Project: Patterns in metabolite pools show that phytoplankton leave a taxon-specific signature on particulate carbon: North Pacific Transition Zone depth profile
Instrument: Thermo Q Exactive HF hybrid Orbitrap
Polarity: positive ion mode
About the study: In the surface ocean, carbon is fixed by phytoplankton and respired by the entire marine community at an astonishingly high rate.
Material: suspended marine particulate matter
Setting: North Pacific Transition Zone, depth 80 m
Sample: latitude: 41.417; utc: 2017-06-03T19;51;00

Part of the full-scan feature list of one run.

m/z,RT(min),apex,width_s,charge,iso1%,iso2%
88.076,14.41,3.1e5,65,1,8,-
124.087,14.42,6.2e5,52,-,-,-
101.071,14.42,2.6e5,71,-,-,-
90.092,14.44,4.7e5,51,-,-,-
168.044,14.44,2.6e5,190,-,-,-
348.967,14.48,6.9e5,5,1,32,33
116.144,14.51,1.6e6,6,1,8,-
317.991,14.54,6.6e6,46,-,-,-
319.988,14.54,1.4e6,46,-,-,-
333.968,14.54,5.4e5,46,-,-,-
249.020,14.54,3.9e5,27,-,-,-
407.936,14.54,3.5e5,37,-,-,-
880.488,14.54,3.4e5,12,-,-,-
448.899,14.54,3.1e5,34,1,20,-
395.950,14.54,3.0e5,35,-,-,-
650.501,14.54,2.8e5,8,-,-,-
345.989,14.54,2.7e5,23,-,-,-
133.028,14.56,2.8e7,33,-,-,-
248.022,14.56,2.0e7,28,1,0,9
465.926,14.56,1.4e7,34,-,-,-
391.958,14.56,1.2e7,39,-,-,-
363.015,14.56,8.4e6,24,-,-,-
593.003,14.56,7.6e6,22,1,8,22
695.914,14.56,5.6e6,28,-,-,-
707.997,14.56,4.8e6,22,1,12,30
467.922,14.56,4.2e6,34,-,-,-
230.995,14.56,4.2e6,28,-,-,-
393.955,14.56,3.0e6,39,-,-,-
697.911,14.56,2.5e6,27,1,15,20
278.961,14.56,1.3e6,49,-,-,-
581.920,14.56,1.2e6,30,-,-,-
294.975,14.56,1.2e6,39,-,-,-
367.959,14.56,5.6e5,35,1,19,24
811.908,14.56,5.3e5,25,-,-,-
232.991,14.56,4.3e5,24,-,-,-
596.897,14.56,3.9e5,27,-,-,-
513.893,14.56,3.2e5,38,1,29,-
364.013,14.56,3.1e5,22,-,-,-
535.895,14.56,2.9e5,34,1,38,-
73.532,14.56,2.8e5,83,-,-,-
702.853,14.56,2.8e5,37,-,-,-
711.891,14.56,2.7e5,28,-,-,-
582.916,14.57,2.3e6,30,1,14,17
365.011,14.57,1.1e6,23,-,-,-
460.983,14.57,5.3e5,22,-,-,-
115.557,14.57,2.6e5,47,-,-,-
478.009,14.59,6.4e6,24,1,5,19
822.991,14.59,1.9e6,16,1,26,32
135.024,14.59,1.3e6,29,-,-,-
812.904,14.59,1.1e6,28,-,-,-
318.992,14.59,1.1e6,45,-,-,-
575.977,14.59,7.4e5,22,-,-,-
292.942,14.59,5.4e5,47,-,-,-
814.901,14.59,2.6e5,23,-,-,-
580.920,14.60,6.2e6,31,-,-,-
350.932,14.60,2.8e6,42,1,15,26
810.907,14.60,2.3e6,24,-,-,-
392.959,14.60,1.9e6,39,-,-,-
368.942,14.60,7.3e5,37,-,-,-
496.865,14.60,5.5e5,43,1,28,-
468.921,14.60,4.7e5,34,-,-,-
765.494,14.60,4.3e5,16,1,70,-
700.856,14.60,3.8e5,35,-,-,-
609.862,14.60,3.5e5,37,1,41,-
394.954,14.60,3.2e5,37,-,-,-
135.032,14.60,2.6e5,33,-,-,-
276.964,14.61,6.4e6,49,1,14,1
466.926,14.61,2.4e6,35,-,-,-
494.869,14.61,1.2e6,42,-,-,-
696.914,14.61,1.1e6,28,-,-,-
481.903,14.61,5.3e5,34,-,-,-
366.909,14.61,5.3e5,38,-,-,-
103.051,14.61,2.8e5,31,-,-,-
469.918,14.63,5.1e5,34,1,9,-
246.028,14.63,3.0e5,59,-,-,-
293.991,14.72,5.1e5,44,-,-,-
495.869,14.72,4.3e5,42,-,-,-
511.895,14.75,6.3e5,46,-,-,-
461.928,14.76,4.5e5,50,1,37,-
265.003,14.82,8.2e5,65,-,-,-
221.008,14.84,1.6e6,60,1,13,-
420.901,14.84,1.1e6,52,-,-,-
145.985,15.00,5.7e5,584,-,-,-
244.024,15.02,1.8e7,63,1,14,16
292.014,15.02,4.7e5,66,-,-,-
422.898,15.02,4.5e5,50,1,25,-
250.988,15.03,7.6e6,69,-,-,-
223.005,15.03,2.8e5,59,-,-,-
338.342,15.05,4.0e5,286,-,-,-
282.279,15.05,3.3e5,323,-,-,-
144.982,15.06,1.2e7,616,-,-,-
421.902,15.06,3.6e5,51,-,-,-
114.092,15.09,4.8e5,45,-,-,-
260.001,15.16,1.0e6,60,-,-,-
202.997,15.17,6.3e6,63,1,11,15
124.087,15.17,6.4e5,57,-,-,-
146.980,15.19,5.6e6,617,-,-,-
218.975,15.19,3.4e5,63,-,-,-
353.936,15.20,2.3e6,90,-,-,-
384.934,15.20,8.5e5,41,1,31,-
363.960,15.20,3.4e5,54,-,-,-
355.934,15.22,1.0e6,267,-,-,-
161.970,15.22,2.7e5,60,-,-,-
386.931,15.25,3.0e5,46,-,-,-
102.128,15.31,4.9e5,13,-,-,-
90.092,15.32,5.1e5,41,-,-,-
84.081,15.37,4.9e5,115,-,-,-
284.004,15.38,9.0e5,86,-,-,-
348.967,15.38,8.0e5,66,1,28,-
286.001,15.43,2.8e5,80,-,-,-
61.040,15.47,1.1e6,129,-,-,-
112.087,15.49,5.7e5,54,-,-,-
82.014,15.56,8.4e5,31,-,-,-
114.092,15.58,4.4e5,77,-,-,-
141.006,15.58,2.6e5,129,-,-,-
182.032,15.59,2.0e6,303,1,9,38
88.076,15.77,3.0e5,30,-,-,-
112.087,16.06,5.9e5,5,-,-,-
112.087,16.14,5.7e5,17,-,-,-
82.014,16.23,9.5e5,47,-,-,-
124.087,16.35,5.2e5,24,-,-,-
88.076,16.35,3.1e5,34,-,-,-
90.092,16.47,4.6e5,54,-,-,-
112.087,16.57,5.9e5,41,1,7,-
124.087,16.57,5.4e5,9,-,-,-
88.076,16.57,2.9e5,5,-,-,-
82.014,17.03,1.1e6,67,-,-,-
62.061,17.04,4.7e6,421,-,-,-
165.064,17.13,2.6e5,49,-,-,-
88.076,17.15,3.4e5,130,-,-,-
124.087,17.16,5.4e5,53,-,-,-
90.092,17.18,4.4e5,19,-,-,-
104.071,17.19,3.1e5,217,-,-,-
84.081,17.21,3.6e5,5,-,-,-
112.087,17.25,5.7e5,14,-,-,-
112.087,17.30,5.5e5,6,-,-,-
84.081,17.33,3.7e5,10,-,-,-
84.081,17.52,3.3e5,9,-,-,-
112.087,17.54,5.8e5,22,-,-,-
138.027,17.55,2.8e5,171,-,-,-
124.087,17.62,5.2e5,39,-,-,-
84.081,17.74,3.7e5,24,-,-,-
90.092,17.75,4.8e5,24,1,6,-
175.119,17.81,3.0e5,21,-,-,-
82.014,17.93,1.1e6,35,-,-,-
130.967,17.93,3.9e5,179,-,-,-
84.081,18.17,3.4e5,62,-,-,-
124.087,18.25,5.2e5,75,-,-,-
118.065,18.36,3.0e5,515,-,-,-
112.087,18.42,5.4e5,55,-,-,-
237.911,18.42,2.9e5,515,-,-,-
233.915,18.49,1.4e6,526,-,-,-
102.128,18.49,7.3e5,398,-,-,-
90.092,18.57,4.7e5,43,1,7,-
114.092,18.60,4.7e5,218,-,-,-
235.913,18.61,1.2e6,528,-,-,-
165.064,18.61,2.6e5,52,-,-,-
112.087,18.70,5.1e5,29,-,-,-
82.014,18.72,1.0e6,48,-,-,-
165.068,18.91,4.0e6,414,1,10,-
82.014,18.91,9.8e5,5,-,-,-
90.092,19.09,4.9e5,46,-,-,-
180.044,19.18,7.3e5,404,-,-,-
88.076,19.18,3.1e5,34,-,-,-
112.087,19.40,4.3e5,17,-,-,-
192.062,19.41,7.2e5,402,1,13,-
164.067,19.43,3.8e7,414,1,2,15
112.087,19.49,4.8e5,14,-,-,-
124.087,19.50,4.3e5,106,-,-,-
90.092,19.52,4.6e5,18,-,-,-
84.081,19.53,3.0e5,39,1,9,-
225.021,19.59,9.9e5,396,-,-,-
181.031,19.68,4.5e6,396,-,-,-
183.028,19.70,1.3e6,394,-,-,-
112.087,19.70,4.5e5,22,-,-,-
61.040,19.82,1.2e6,176,-,-,-
60.056,19.82,2.8e5,102,-,-,-
61.040,19.96,1.3e6,51,-,-,-
90.092,20.02,4.3e5,14,-,-,-
112.087,20.08,4.2e5,12,-,-,-
90.092,20.14,4.5e5,10,-,-,-
82.014,20.17,1.1e6,80,-,-,-
84.081,20.21,2.8e5,62,-,-,-
165.071,20.26,6.5e5,31,-,-,-
82.014,20.35,9.2e5,5,-,-,-
90.092,20.36,4.5e5,15,-,-,-
114.559,20.41,6.3e5,44,-,-,-
165.071,20.68,7.2e5,90,-,-,-
82.014,20.73,1.1e6,14,-,-,-
114.559,20.82,6.7e5,91,-,-,-
200.042,20.82,4.6e5,391,-,-,-
90.092,20.85,5.0e5,27,-,-,-
61.040,20.88,1.2e6,46,-,-,-
82.014,20.95,1.1e6,35,-,-,-
314.001,21.15,4.4e5,392,-,-,-
64.016,21.16,2.8e5,199,-,-,-
84.081,21.16,2.6e5,35,-,-,-
90.092,21.21,4.4e5,5,-,-,-
269.011,21.39,5.9e5,393,-,-,-
82.014,21.53,1.1e6,5,-,-,-
313.000,21.56,1.5e6,393,-,-,-
130.967,21.59,4.9e5,181,-,-,-
82.014,21.60,1.1e6,10,-,-,-
61.040,21.72,1.2e6,32,-,-,-
82.014,21.75,1.1e6,5,-,-,-
143.048,21.77,1.3e6,400,1,6,-
74.097,21.83,1.2e6,439,-,-,-
141.051,21.84,8.2e6,400,1,12,-
125.045,21.84,2.8e5,402,-,-,-
114.092,21.89,4.7e5,114,-,-,-
239.021,21.90,8.0e5,330,-,-,-
151.035,21.92,2.2e6,398,1,4,-
199.041,21.92,1.9e6,390,-,-,-
